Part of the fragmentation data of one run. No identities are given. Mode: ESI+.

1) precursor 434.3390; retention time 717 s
strong (>30%): 392.1070
medium (5-30%): 141.9816 208.9972 220.9845 243.9928 252.9649 291.9719 293.9918 306.0031 306.9930 328.9782 374.0855 393.1024 394.0968

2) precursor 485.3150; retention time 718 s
strong (>30%): 105.0448 105.0737 144.0992 171.1200 195.1300 197.1199 228.9953 309.0714 421.3568 441.3247 485.3091
medium (5-30%): 181.1020 214.1388 420.8351

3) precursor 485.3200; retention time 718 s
strong (>30%): 109.0742 241.2339 310.1543 386.1521 414.8489 485.3192
medium (5-30%): 69.0731 105.0737 168.0802 180.0501 189.0777 344.2613 378.0683 396.1186

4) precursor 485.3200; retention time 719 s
strong (>30%): 77.0395 93.0689 101.0776 119.0881 159.1197 169.1026 188.1371 195.1357 250.9339 278.1244 384.9618 391.1017
medium (5-30%): 218.9250 309.1611

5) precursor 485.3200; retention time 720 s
strong (>30%): 91.0556 94.0670 129.0690 152.1088 160.1290 187.1577 241.1657 289.1929 368.2798 390.1024 395.1049 420.8359 434.8477 444.3588

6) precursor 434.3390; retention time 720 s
strong (>30%): 350.1009 376.0680 388.3276 392.1051
medium (5-30%): 73.0529 169.9765 184.9921 206.9962 291.0110 330.9932 351.0946 388.2867 389.2909 393.1020

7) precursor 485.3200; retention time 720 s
strong (>30%): 85.1069 105.0809 107.0846 153.0255 181.1109 241.2374 242.2498 264.9899 270.1374 270.2828 305.2380 390.8016 427.1187 431.2996

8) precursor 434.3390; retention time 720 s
strong (>30%): 141.9807 350.0902 392.0992 393.1080
medium (5-30%): 81.0735 140.9921 165.9865 171.1149 253.9588 263.9978 266.9826 290.9932 292.9870 374.0869

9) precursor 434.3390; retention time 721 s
strong (>30%): 141.9803 392.1046 394.0984
medium (5-30%): 224.9709 250.9697 252.9605 266.9803 292.9796 293.9915 305.9975 306.9985 342.0700 350.0884 374.0912

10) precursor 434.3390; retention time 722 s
strong (>30%): 392.1072
medium (5-30%): 141.9854 169.9854 224.9668 266.9829 267.0099 284.9967 292.9858 305.9890 350.0900 374.0917 376.0684 376.0878 394.0990

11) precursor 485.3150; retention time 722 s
strong (>30%): 81.0687 93.0767 100.0831 121.0983 139.1116 174.1000 174.1243 256.1728 260.1419 296.2515 393.0981 420.8266 443.2181 445.3125

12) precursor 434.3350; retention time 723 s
strong (>30%): 392.1031
medium (5-30%): 141.9864 235.0050 288.9698 291.0103 292.9844 310.0097 328.9745 350.0916 374.0918 376.0716 388.3201 388.3459 393.1100

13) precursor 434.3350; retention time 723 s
strong (>30%): 141.9854 392.1038
medium (5-30%): 74.0474 157.1047 192.1573 220.9949 224.9682 292.9875 305.9908 323.0940 328.0202 388.3279 393.1019 394.1013

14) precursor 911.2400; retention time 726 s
strong (>30%): 911.2404
weak (<5%): 147.0719 149.0503 207.0407 208.0415 221.0930 267.0135 281.0620 283.0577 341.0218 342.0333 343.0233 355.0790 357.0793

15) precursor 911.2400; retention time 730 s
strong (>30%): 911.2396
weak (<5%): 147.0701 207.0384 221.0918 268.0217 283.0641 342.0289 343.0273 344.0234 355.0822

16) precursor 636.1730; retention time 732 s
strong (>30%): 636.1666
weak (<5%): 264.2774 634.1769

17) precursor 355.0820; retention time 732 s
strong (>30%): 73.0512 250.9753 267.0059
medium (5-30%): 97.0506 99.0653 113.0889 116.0616 252.9617 253.9599 268.9876 269.0178 284.2592 324.9900 326.9920

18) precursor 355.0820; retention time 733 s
strong (>30%): 73.0499 250.9767 252.9567 267.0046
medium (5-30%): 85.0531 95.0893 99.0688 178.9676 252.9774 268.0026 268.9868 269.0071 272.9314 324.9949

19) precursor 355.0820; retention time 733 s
strong (>30%): 73.0513 250.9753 267.0085
medium (5-30%): 74.0500 75.0297 77.0078 101.0508 207.0101 222.9425 251.9809 252.9612 268.9858 269.0060 324.9950

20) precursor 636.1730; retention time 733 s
strong (>30%): 636.1661
weak (<5%): 264.2773

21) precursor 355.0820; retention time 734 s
strong (>30%): 73.0498 250.9731 267.0073 324.9979
medium (5-30%): 75.0295 97.0530 99.0667 116.0578 251.9830 252.9506 252.9794 253.9550 268.9944 270.9843

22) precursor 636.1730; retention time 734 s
strong (>30%): 636.1691
weak (<5%): 264.2787 634.1672

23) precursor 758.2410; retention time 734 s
strong (>30%): 147.0714 221.0926 281.0607 326.9771 341.0289
medium (5-30%): 73.0508 149.0516 207.0400 267.0089 282.0620 283.0586 342.0297 355.0812 415.0504

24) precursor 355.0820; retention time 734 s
strong (>30%): 73.0512 99.0638 222.9428 250.9836 267.0050
medium (5-30%): 78.9811 88.0263 97.0500 113.0803 251.9726 252.9527 252.9723 268.0129 268.9941

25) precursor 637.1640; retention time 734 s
strong (>30%): 637.1662
medium (5-30%): 264.2773
weak (<5%): 93.0727 107.0936 147.0785 171.1155 250.2657 251.2623 252.2723 254.2666 265.2783 282.2823 536.0049 635.1693

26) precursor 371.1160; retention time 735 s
strong (>30%): 73.0510 250.9767 252.9592 267.0091
medium (5-30%): 133.0181 147.0718 207.0405 230.2550 248.9977 251.9760 265.0294 268.0078 268.9926 281.0611

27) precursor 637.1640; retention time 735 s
strong (>30%): 637.1645
medium (5-30%): 264.2791
weak (<5%): 82.0665 93.0732 142.9486 193.0186 213.1175 252.2754 282.2852 326.9835 348.1144 583.3931 635.1723

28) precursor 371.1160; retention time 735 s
strong (>30%): 73.0509 250.9769 267.0085 268.9941
medium (5-30%): 207.0393 222.9424 230.2550 248.9975 251.9785 252.9552 254.9384 265.0286 268.0069 281.0596

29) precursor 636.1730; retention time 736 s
strong (>30%): 636.1668
medium (5-30%): 264.2758
weak (<5%): 83.0894 146.0568 265.2844 562.1537 634.1588

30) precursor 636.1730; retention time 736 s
strong (>30%): 636.1669
medium (5-30%): 264.2780
weak (<5%): 250.2560 265.2794 268.2717 352.8751 392.0921
